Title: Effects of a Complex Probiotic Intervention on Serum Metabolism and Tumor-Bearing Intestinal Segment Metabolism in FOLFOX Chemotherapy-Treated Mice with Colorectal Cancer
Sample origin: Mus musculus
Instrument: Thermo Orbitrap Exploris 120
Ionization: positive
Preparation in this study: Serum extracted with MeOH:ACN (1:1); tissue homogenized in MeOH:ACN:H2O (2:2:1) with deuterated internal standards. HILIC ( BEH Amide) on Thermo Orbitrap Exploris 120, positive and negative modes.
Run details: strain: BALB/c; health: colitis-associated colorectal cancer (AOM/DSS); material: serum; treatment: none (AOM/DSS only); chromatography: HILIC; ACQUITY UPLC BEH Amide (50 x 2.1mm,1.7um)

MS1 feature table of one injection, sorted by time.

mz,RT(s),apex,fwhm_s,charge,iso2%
122.076,216,6.1e5,6,-,-
121.079,216,2.0e5,6,-,-
215.139,216,1.9e5,4,-,-
85.076,216,1.4e5,17,-,-
192.102,216,1.2e5,4,-,-
198.112,216,1.1e5,4,-,-
194.102,216,1.0e5,4,-,-
266.173,216,9.7e4,14,-,-
87.055,216,9.1e4,14,-,-
114.077,216,8.7e4,13,-,-
275.277,216,6.8e4,17,-,-
151.062,216,6.3e4,14,-,-
200.103,216,5.8e4,3,-,-
112.087,216,1.6e6,8,1,-
279.051,216,8.7e5,3,-,-
160.108,216,6.9e5,4,-,-
204.003,216,4.1e5,3,-,-
224.068,216,3.6e5,3,-,-
188.082,216,2.2e5,15,1,-
170.025,216,2.2e5,3,-,-
88.022,216,2.2e5,5,-,-
120.011,216,1.6e5,4,-,-
102.066,216,1.6e5,12,-,-
184.073,216,1.6e5,3,-,-
271.165,216,1.2e5,3,-,-
74.006,216,1.1e5,3,-,-
179.118,216,1.1e5,15,-,-
139.062,216,1.0e5,14,-,-
125.071,216,9.9e4,14,-,-
281.048,216,8.9e4,9,-,-
164.029,216,6.8e4,14,-,-
214.112,216,5.9e4,9,-,-
233.915,216,5.3e4,14,-,-
113.071,216,5.3e4,13,-,-
330.191,217,1.9e6,3,-,-
104.071,217,6.8e5,7,-,-
95.060,217,2.2e5,8,-,-
86.060,217,1.6e5,8,-,-
87.044,217,1.5e5,7,-,-
98.071,217,1.3e5,67,-,-
316.188,217,7.0e4,14,-,-
331.932,217,5.8e4,6,-,-
93.082,218,2.6e6,3,-,-
92.098,218,2.0e6,3,1,-
276.155,218,5.2e5,2,-,-
109.102,218,1.5e5,3,-,-
73.059,218,1.4e5,3,-,-
141.077,218,1.2e5,14,-,-
241.155,219,2.2e6,3,1,-
174.087,219,1.0e6,8,1,-
231.170,219,5.4e5,3,-,-
281.150,219,3.3e5,4,-,-
216.134,219,3.2e5,4,-,-
189.123,219,2.7e5,3,-,-
203.114,219,2.3e5,7,-,-
128.082,219,1.9e5,13,-,-
302.160,219,1.6e5,4,-,-
217.155,219,1.1e5,3,-,-
196.097,219,7.7e4,6,-,-
209.128,219,7.7e4,3,-,-
280.162,219,6.8e4,14,-,-
294.050,219,6.8e4,11,-,-
460.204,219,5.4e4,3,-,-
279.101,219,5.2e4,5,-,-
120.066,220,1.4e6,12,1,-
283.084,220,8.2e5,3,-,-
244.075,220,4.9e5,3,-,-
166.053,220,4.4e5,8,-,-
145.109,220,3.0e5,13,-,-
184.133,220,2.7e5,7,-,-
261.102,220,2.6e5,3,-,-
220.106,220,2.5e5,3,-,-
299.058,220,1.5e5,3,-,-
157.061,220,1.2e5,9,-,-
106.086,220,1.2e5,14,-,-
76.039,220,1.0e5,10,-,-
131.082,220,1.0e5,13,-,-
162.076,220,1.0e5,13,-,-
132.113,220,9.5e4,4,-,-
137.107,220,9.3e4,14,-,-
115.087,220,9.1e4,12,-,-
145.061,220,8.6e4,6,-,-
108.056,220,8.2e4,15,-,-
165.066,220,7.9e4,14,-,-
145.097,220,7.3e4,7,-,-
289.176,220,6.6e4,5,-,-
102.128,220,5.9e4,14,-,-
110.060,220,5.7e4,13,-,-
84.044,220,2.3e6,4,1,-
90.091,220,2.1e5,18,-,-
171.113,220,1.5e5,4,-,-
140.118,220,1.3e5,15,-,-
318.987,220,1.2e5,5,-,-
166.086,220,1.1e5,7,-,-
81.045,220,1.1e5,28,-,-
379.008,220,1.0e5,5,-,-
257.161,220,9.3e4,5,-,-
136.062,220,7.8e4,14,-,-
358.186,220,5.5e4,5,-,-
297.144,221,4.6e5,3,-,-
262.128,221,4.6e5,3,-,-
140.002,221,3.9e5,104,-,-
186.149,221,1.0e5,3,-,-
203.150,221,9.7e4,14,-,-
91.050,221,8.6e4,12,-,-
158.154,221,6.4e4,15,-,-
400.989,221,6.1e4,5,-,-
226.180,221,6.1e4,11,-,-
213.123,221,5.5e4,6,-,-
176.128,222,2.3e6,3,-,-
191.040,222,1.6e6,5,1,-
185.032,222,9.1e5,5,1,7
101.071,222,6.5e5,5,-,-
156.077,222,6.1e5,5,1,-
151.048,222,4.9e5,5,-,-
152.032,222,4.4e5,4,-,-
359.124,222,4.2e5,5,-,-
174.149,222,4.1e5,3,-,-
102.055,222,4.0e5,27,-,-
359.092,222,3.5e5,4,-,-
253.015,222,2.4e5,5,-,-
122.081,222,2.2e5,13,-,-
430.162,222,1.8e5,5,-,-
182.081,222,1.7e5,3,-,-
213.022,222,1.6e5,5,-,-
113.082,222,1.5e5,10,-,-
133.097,222,1.5e5,5,-,-
229.118,222,1.3e5,9,-,-
228.196,222,1.3e5,13,-,-
188.035,222,1.2e5,6,-,-
276.196,222,1.2e5,13,-,-
375.098,222,1.1e5,5,-,-
288.087,222,1.1e5,6,-,-
295.025,222,1.0e5,5,-,-
207.014,222,9.8e4,5,-,-
273.043,222,9.4e4,5,-,-
167.022,222,9.0e4,3,-,-
298.000,222,8.8e4,5,-,-
110.071,222,8.6e4,10,-,-
134.081,222,8.3e4,4,-,-
188.103,222,7.5e4,6,-,-
314.160,222,6.6e4,7,-,-
402.098,222,6.0e4,5,-,-
159.088,222,5.7e4,13,-,-
203.139,222,5.5e4,5,-,-
96.044,222,5.2e4,13,-,-
316.175,223,1.1e6,7,1,-
214.107,223,3.0e5,4,-,-
148.074,223,2.8e5,7,-,-
190.119,223,2.1e5,9,-,-
144.066,223,1.4e5,14,-,-
100.076,223,1.1e5,15,-,-
146.082,223,1.0e5,14,-,-
96.056,223,7.7e4,14,-,-
279.093,223,7.1e4,15,-,-
276.018,223,6.3e4,5,-,-
360.201,224,1.1e6,3,-,-
118.086,224,8.2e5,7,-,-
132.102,224,7.3e5,4,-,-
492.669,224,5.7e5,3,-,-
161.130,224,4.9e5,3,-,-
365.070,224,4.5e5,6,-,-
101.060,224,3.4e5,3,-,-
464.117,224,2.4e5,6,-,-
421.132,224,2.4e5,4,-,-
302.073,224,2.2e5,3,-,-
533.121,224,1.7e5,5,-,-
165.051,224,1.7e5,104,-,-
616.193,224,1.3e5,4,-,-
616.227,224,1.2e5,4,-,-
658.509,224,9.4e4,7,-,-
705.245,225,2.4e6,3,1,-
125.000,225,2.2e6,3,-,-
283.110,225,1.2e6,3,-,-
579.683,225,1.2e6,3,2,-
261.605,225,1.2e6,3,-,-
240.099,225,1.0e6,3,-,-
619.195,225,8.2e5,3,-,-
124.997,225,7.3e5,3,-,-
559.178,225,6.6e5,3,-,-
98.985,225,6.5e5,3,-,-
71.072,225,6.0e5,3,-,-
98.982,225,4.6e5,3,-,-
86.097,225,4.4e5,3,-,-
383.069,225,3.8e5,3,-,-
408.643,225,3.3e5,3,-,-
368.109,225,3.0e5,3,-,-
385.124,225,3.0e5,5,-,-
71.073,225,2.6e5,3,-,-
166.063,225,2.4e5,3,-,-
663.708,225,2.1e5,3,-,-
198.974,225,1.9e5,3,-,-
482.406,225,1.7e5,5,-,-
188.176,225,1.5e5,39,-,-
70.023,225,1.2e5,3,-,-
686.203,225,1.2e5,5,-,-
404.130,226,2.2e6,3,1,-
521.182,226,2.1e6,3,-,-
501.197,226,2.0e6,3,-,-
384.065,226,2.0e6,3,1,-
530.187,226,2.0e6,3,-,-
622.173,226,1.8e6,4,1,-
386.120,226,1.6e6,3,1,-
539.155,226,1.3e6,3,-,-
730.245,226,9.8e5,3,-,-
403.134,226,6.3e5,3,-,-
426.113,226,5.3e5,3,-,-
86.095,226,4.9e5,3,-,-
344.073,226,4.8e5,3,-,-
420.100,226,4.6e5,3,-,-
185.101,226,4.4e5,3,-,-
167.010,226,2.4e5,4,-,-
130.046,226,2.2e5,7,-,-
147.082,226,2.1e5,9,-,-
521.143,226,1.7e6,4,-,-
473.143,226,1.1e6,3,-,-
491.153,226,1.0e6,4,-,-
189.123,226,9.6e5,3,-,-
509.164,226,4.7e5,3,-,-
225.100,226,3.7e5,4,-,-
244.095,226,3.7e5,2,-,-
440.061,226,3.6e5,4,-,-
360.125,226,2.9e5,6,-,-
227.081,226,2.4e5,4,-,-
236.993,226,1.6e5,4,-,-
685.203,226,1.0e5,6,-,-
266.076,227,1.5e6,3,-,-
432.222,227,6.8e5,6,-,-
188.992,227,6.7e5,3,-,-
400.196,227,5.9e5,2,-,-
416.117,227,5.7e5,4,-,-
189.160,227,3.8e5,37,-,-
286.151,227,2.8e5,2,-,-
184.980,227,2.6e5,3,-,-
190.119,227,2.0e5,8,-,-
145.108,227,6.9e4,5,-,-
302.160,228,5.6e5,2,-,-
175.108,228,2.5e5,4,-,-
188.082,228,1.1e5,8,-,-
177.025,228,1.1e5,14,-,-
622.207,228,8.6e4,4,-,-
207.014,228,7.8e4,8,-,-
188.103,228,7.8e4,5,-,-
98.975,228,6.6e4,84,-,-
248.113,228,2.9e6,3,-,-
169.058,228,1.9e6,8,1,-
216.063,228,1.3e6,3,-,-
133.061,228,5.0e5,14,-,-
106.050,228,4.8e5,14,-,-
185.032,228,4.4e5,9,-,-
238.045,228,4.3e5,3,-,-
260.027,228,3.6e5,2,-,-
172.083,228,2.3e5,3,-,-
517.130,228,2.3e5,3,-,-
176.093,228,2.2e5,3,-,-
151.048,228,2.1e5,8,-,-
152.032,228,2.0e5,7,-,-
126.103,228,1.4e5,17,-,-
205.086,228,1.0e5,17,-,-
139.062,228,9.8e4,35,-,-
402.098,228,9.4e4,15,-,-
125.082,228,9.3e4,9,-,-
158.165,228,9.2e4,19,-,-
423.162,228,8.7e4,3,-,-
455.188,228,7.8e4,4,-,-
446.136,228,7.8e4,12,-,-
253.015,228,7.1e4,5,-,-
180.979,228,6.3e4,19,-,-
130.055,228,6.2e4,7,-,-
110.108,228,6.2e4,8,-,-
188.035,228,5.9e4,7,-,-
208.181,228,5.6e4,44,-,-
363.146,228,5.4e4,19,-,-
332.171,229,4.1e5,3,-,-
430.162,229,2.1e5,18,-,-
459.288,229,1.5e5,4,-,-
477.170,229,1.4e5,5,-,-
215.139,229,1.2e5,3,-,-
198.112,229,8.8e4,5,-,-
211.144,229,8.1e4,5,-,-
85.132,229,8.0e4,11,-,-
128.082,229,5.5e4,44,-,-
171.089,229,5.4e4,11,-,-
225.207,230,4.4e5,83,-,-
365.106,230,2.9e5,5,-,-
388.118,230,9.6e4,6,-,-
116.082,230,8.0e4,9,-,-
381.079,230,6.2e4,4,-,-
83.060,231,9.3e5,33,-,-
288.144,231,5.3e5,3,-,-
113.082,231,2.2e5,19,-,-
141.077,231,1.3e5,19,-,-
96.056,231,9.0e4,19,-,-
177.100,231,8.7e4,6,-,-
288.228,231,7.7e4,4,-,-
181.058,231,7.1e4,9,-,-
158.093,231,5.8e4,14,-,-
114.077,231,5.3e4,19,-,-
220.067,232,5.5e5,8,1,-
70.065,232,2.8e5,14,-,-
113.071,232,2.6e5,9,-,-
115.087,232,2.0e5,15,-,-
236.041,232,9.9e4,9,-,-
147.070,232,9.9e4,10,-,-
85.076,232,8.6e4,19,-,-
141.066,232,6.4e4,96,-,-
310.154,232,6.1e4,9,-,-
214.059,232,1.6e6,7,1,8
383.204,232,3.7e5,6,1,-
89.055,232,2.2e5,4,-,-
375.099,232,1.8e5,19,-,-
87.055,232,1.4e5,42,-,-
157.061,232,1.1e5,6,-,-
129.066,232,1.0e5,39,-,-
155.043,232,7.6e4,10,-,-
265.116,232,7.1e4,18,-,-
199.082,232,6.7e4,7,-,-
373.181,232,5.9e4,4,-,-
138.974,232,5.3e4,8,-,-
148.061,233,2.7e6,5,1,-
276.144,233,2.1e6,3,-,-
357.213,233,5.3e5,4,1,-
136.064,233,3.8e5,5,-,-
309.129,233,2.8e5,6,-,-
198.038,233,1.5e5,5,-,-
220.020,233,1.5e5,6,-,-
107.065,233,1.3e5,4,-,-
192.024,233,1.2e5,4,-,-
331.111,233,1.0e5,5,-,-
153.071,233,7.8e4,4,-,-
229.129,233,7.3e4,8,-,-
165.066,233,6.5e4,47,-,-
178.058,233,5.9e4,16,-,-
388.071,233,5.7e4,3,-,-
203.139,234,7.0e5,12,-,-
225.121,234,1.6e5,9,-,-
134.081,234,6.0e4,5,-,-
334.186,235,4.4e5,3,-,-
176.067,235,4.2e5,3,-,-
91.050,235,9.2e4,21,-,-
156.102,236,6.9e5,3,-,-
256.095,236,1.2e6,4,1,-
278.077,236,7.5e5,4,-,-
359.125,236,4.6e5,19,-,-
294.051,236,2.4e5,4,-,-
266.160,236,1.3e5,4,-,-
842.739,236,1.2e5,3,-,-
429.211,236,9.5e4,18,-,-
850.400,236,9.1e4,2,-,-
204.142,236,6.8e4,10,-,-
311.124,236,6.7e4,3,-,-
289.072,236,6.3e4,18,-,-
744.434,236,6.0e4,4,-,-
315.087,236,5.8e4,18,-,-
292.127,236,5.3e4,18,-,-
184.073,237,1.2e6,2,-,-
220.118,237,1.3e5,3,-,-
288.087,237,1.2e5,19,-,-
296.087,237,8.6e4,4,-,-
347.150,237,8.2e4,19,-,-
260.172,237,7.2e4,7,-,-
570.458,237,6.4e4,46,-,-
176.116,237,6.3e4,14,-,-
349.166,237,6.3e4,17,-,-
302.104,237,5.3e4,17,-,-
306.155,238,6.2e5,3,-,-
219.098,239,4.2e5,5,-,-
162.076,239,3.2e5,7,-,-
468.294,240,7.7e4,5,-,-
261.145,240,2.3e6,3,-,-
213.124,240,2.3e5,7,-,-
263.112,240,1.1e5,3,-,-
197.140,240,1.0e5,19,-,-
203.150,240,1.0e5,19,-,-
308.091,240,9.9e4,3,-,-
107.967,240,9.6e4,19,-,-
121.069,240,9.5e4,5,-,-
314.124,241,9.0e5,4,1,-
286.140,241,2.2e5,5,-,-
246.145,242,4.9e5,3,-,-
250.178,242,1.7e5,19,-,-
246.156,242,6.5e4,6,-,-
207.098,243,1.9e5,6,-,-
140.093,243,7.6e4,8,-,-
227.114,244,6.3e5,3,-,-
301.141,244,1.2e5,19,1,-
245.125,244,1.1e5,4,-,-
144.928,244,1.1e5,18,-,-
249.096,244,1.0e5,3,-,-
210.088,244,8.2e4,3,-,-
316.188,244,6.6e4,16,-,-
252.157,244,6.5e4,18,-,-
229.119,245,2.6e6,5,1,-
156.077,245,1.9e6,17,1,-
122.081,245,6.3e5,17,-,-
133.097,245,2.7e5,20,-,-
110.071,245,1.5e5,19,-,-
137.107,245,1.2e5,20,-,-
275.135,246,1.1e5,3,-,-
205.082,246,1.9e6,5,1,-
